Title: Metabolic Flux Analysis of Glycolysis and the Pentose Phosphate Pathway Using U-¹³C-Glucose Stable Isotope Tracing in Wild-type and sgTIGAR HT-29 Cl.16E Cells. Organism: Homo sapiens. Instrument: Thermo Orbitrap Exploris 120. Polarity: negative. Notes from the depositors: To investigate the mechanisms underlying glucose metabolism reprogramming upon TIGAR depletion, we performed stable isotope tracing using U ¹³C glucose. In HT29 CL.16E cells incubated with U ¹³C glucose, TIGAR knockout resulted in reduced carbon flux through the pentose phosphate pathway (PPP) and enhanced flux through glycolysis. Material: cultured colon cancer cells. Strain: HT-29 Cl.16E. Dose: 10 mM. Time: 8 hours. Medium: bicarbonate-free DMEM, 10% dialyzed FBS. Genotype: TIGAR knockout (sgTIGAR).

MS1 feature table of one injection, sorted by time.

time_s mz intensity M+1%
360 280.0356 6.8e5 -
360 122.9853 6.7e5 -
360 728.1710 3.0e5 -
360 387.1174 2.8e5 -
360 668.1504 2.4e5 -
361 192.0617 1.1e6 -
361 111.0088 1.0e6 -
361 646.1678 7.8e5 -
361 193.0650 4.9e5 -
361 306.0766 4.1e5 17
361 92.0345 3.4e5 -
361 172.0008 2.0e5 -
361 203.0672 7.7e5 -
361 829.2339 6.1e5 25
361 72.0172 5.5e5 -
361 813.2604 1.1e6 -
361 74.0239 7.5e5 -
361 89.0244 6.6e5 -
361 205.0739 4.1e5 -
361 91.0311 2.6e5 -
361 74.0247 1.6e6 -
361 145.0619 1.1e6 17
361 122.9853 8.4e5 -
361 112.0517 8.3e5 -
361 193.0651 8.0e5 -
361 974.3438 6.9e5 35
361 996.3260 4.5e5 42
361 548.1909 3.5e5 19
361 731.2568 3.0e5 -
361 851.2161 2.6e5 -
361 134.0370 2.0e5 -
362 402.9949 7.7e5 13
362 196.0365 7.6e5 -
362 203.0866 6.7e5 -
362 113.0155 5.3e5 -
362 1012.2989 3.4e5 -
362 76.0315 2.1e5 -
362 169.0468 1.4e6 3
362 408.0117 1.2e6 33
362 202.0788 1.2e6 15
362 205.0741 7.0e5 -
362 410.0184 5.9e5 -
362 201.0710 4.0e5 21
362 197.0398 3.9e5 -
362 411.0218 3.5e5 -
362 425.1460 3.3e5 16
362 194.0685 2.8e5 -
362 690.2166 2.7e5 29
362 814.2642 2.3e5 39
362 206.0774 2.2e5 -
362 187.0635 1.7e5 -
362 630.1939 1.4e6 20
362 111.0088 1.1e6 -
362 185.0568 5.0e5 11
362 128.0354 4.6e5 -
362 207.0808 4.1e5 -
362 914.3229 2.4e5 -
362 159.0776 1.8e5 -
363 112.0122 5.1e5 -
363 168.9894 3.5e5 -
363 116.0255 3.0e5 -
363 168.0469 2.1e5 -
363 135.0404 6.5e5 -
363 197.0399 3.8e5 -
363 134.0370 1.0e6 -
363 136.0436 4.1e5 -
363 327.0705 3.3e5 -
363 177.0425 2.0e5 -
364 113.0155 5.0e5 -
364 178.0461 2.5e5 -
364 135.0403 9.7e5 -
364 73.0206 7.3e5 -
364 175.0360 4.8e5 12
364 88.0404 4.4e5 -
364 71.0139 1.5e6 -
364 134.0370 9.9e5 -
364 122.9853 6.1e5 -
364 712.1972 6.0e5 24
364 246.0731 2.4e5 -
364 177.0427 2.4e5 -
364 895.2632 2.3e5 35
365 201.0255 1.7e6 -
365 135.0406 4.3e5 -
365 750.1533 2.1e5 26
365 193.0264 1.7e6 -
365 154.0622 4.5e5 9
365 204.9883 2.2e5 -
366 529.1309 6.3e5 -
366 545.1048 2.5e5 -
366 119.0171 1.1e6 -
366 259.0224 9.6e5 8
366 71.0139 9.4e5 -
366 567.0869 3.0e5 14
367 204.9883 2.6e5 -
367 119.0171 8.9e5 -
367 551.1130 2.7e5 -
367 89.0244 4.2e5 -
368 141.0169 1.7e6 -
368 168.9893 3.1e5 -
368 264.0392 2.6e5 -
